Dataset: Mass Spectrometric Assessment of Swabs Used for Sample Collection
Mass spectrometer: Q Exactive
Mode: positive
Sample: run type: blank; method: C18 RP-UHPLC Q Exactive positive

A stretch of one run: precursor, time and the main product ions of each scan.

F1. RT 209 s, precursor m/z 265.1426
# ProductMz	norm. int.
265.1419	10000
247.1327	1832
205.1225	1438
187.1120	710
150.9841	565
147.0804	632
137.0961	556
105.0335	656
99.0441	1090
95.0493	622

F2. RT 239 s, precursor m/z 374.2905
# ProductMz	norm. int.
311.2209	6787
293.2108	7407
149.0963	9097
127.1117	7817
125.0959	8354
123.0802	6685
123.0440	8179
109.0650	8818
107.0856	10000
99.0439	7095

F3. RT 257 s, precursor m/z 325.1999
# ProductMz	norm. int.
177.0548	6245
155.1071	10000
137.0963	5430
133.0650	6968
109.1012	5444
107.0494	8726
95.0856	6943
93.0699	6631
81.0701	4912
71.0495	5361

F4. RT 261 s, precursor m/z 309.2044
# ProductMz	norm. int.
309.2036	10000
291.1943	1865
273.1848	742
223.1332	861
205.1224	1076
123.0804	723
105.0335	928
99.0805	958
99.0441	1102
71.0858	717

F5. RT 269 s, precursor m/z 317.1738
# ProductMz	norm. int.
317.1729	10000
299.2005	1076
189.1271	959
145.1009	966
133.1017	975
107.0856	959
107.0493	1162
105.0701	1060
95.0855	1063
81.0701	1025

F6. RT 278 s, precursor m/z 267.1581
# ProductMz	norm. int.
267.1569	10000
249.1480	3696
209.1173	5303
181.1224	4277
123.0804	2209
107.0856	2192
99.0805	3596
95.0856	2551
81.0701	2330
71.0859	3381

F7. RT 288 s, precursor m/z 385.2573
# ProductMz	norm. int.
385.2621	6597
187.1332	5132
125.0963	7505
123.1168	10000
97.1012	8081
95.0855	7529
83.0857	7329
81.0701	9551
67.0545	7100
55.0548	5151

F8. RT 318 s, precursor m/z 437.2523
# ProductMz	norm. int.
437.2464	10000
125.0961	4758
123.0806	3855
109.1013	4724
107.0856	5342
97.1014	3960
95.0855	4309
93.0700	3892
81.0700	4761
67.0546	3486

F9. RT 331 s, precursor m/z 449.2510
# ProductMz	norm. int.
449.2500	10000
163.1118	3052
135.1170	3020
133.1015	2651
125.0963	4321
107.0857	4224
95.0855	3872
93.0699	3640
81.0699	3579
79.0544	2637

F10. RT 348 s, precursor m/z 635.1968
# ProductMz	norm. int.
387.0527	1465
369.0421	1560
325.0157	1835
283.0261	5264
265.0155	3396
239.0002	2426
212.9845	1335
150.9841	1388
149.0598	10000
105.0335	8320

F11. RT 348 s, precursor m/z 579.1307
# ProductMz	norm. int.
284.0290	554
283.0260	10000
265.0155	6147
239.0001	4814
220.9896	1903
212.9845	3772
194.9737	897
176.9997	634
150.9841	5083
105.0335	2756

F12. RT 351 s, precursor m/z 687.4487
# ProductMz	norm. int.
391.2008	651
390.2022	1060
389.1988	6079
373.1913	624
372.1909	1830
371.1883	10000
353.1777	2443
351.1615	864
335.1664	1593
245.0470	674

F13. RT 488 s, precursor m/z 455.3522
# ProductMz	norm. int.
455.3577	8994
143.0704	6094
121.1009	5117
109.1011	6816
95.0856	10000
85.1015	4182
81.0703	6230
71.0860	6143
69.0703	8086
57.0704	8818

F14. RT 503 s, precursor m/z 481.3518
# ProductMz	norm. int.
481.3578	10000
141.0913	838
123.0805	3850
109.1012	898
95.0856	2338
85.1013	1135
81.0702	2175
71.0859	1445
69.0702	859
57.0704	1769

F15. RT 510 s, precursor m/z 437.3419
# ProductMz	norm. int.
437.3387	10000
311.2741	3618
121.1011	3208
109.1014	4094
107.0856	3013
95.0854	6733
81.0702	4067
71.0858	3074
69.0702	2642
57.0704	3616

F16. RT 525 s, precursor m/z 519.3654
# ProductMz	norm. int.
519.3691	10000
159.1164	821
109.0651	1126
107.0855	789
95.0853	980
93.0699	987
85.1010	757
81.0700	1427
71.0858	947
57.0704	1139

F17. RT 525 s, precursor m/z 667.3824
# ProductMz	norm. int.
289.0914	1279
271.0814	1211
233.0304	1941
215.0186	3054
197.0082	10000
187.0237	2435
169.0132	4592
151.0029	3140
141.0182	1427
57.0703	1659

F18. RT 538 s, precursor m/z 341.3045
# ProductMz	norm. int.
323.2732	3292
123.1169	3552
121.1012	3974
109.1013	4374
95.0856	8016
85.1014	4877
81.0700	4363
71.0859	8144
69.0701	3234
57.0704	10000

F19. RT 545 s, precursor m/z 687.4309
# ProductMz	norm. int.
371.0980	939
315.0344	5156
297.0238	10000
269.0284	1046
251.0190	1946
225.0395	4551
223.0239	1462
207.0290	1643
179.0339	2493
57.0704	928

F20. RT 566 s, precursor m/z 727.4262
# ProductMz	norm. int.
373.8557	658
355.0298	10000
309.8113	552
309.0228	1003
281.0274	721
265.0337	1110
263.0195	1240
237.0390	776
219.0289	995
160.9919	579
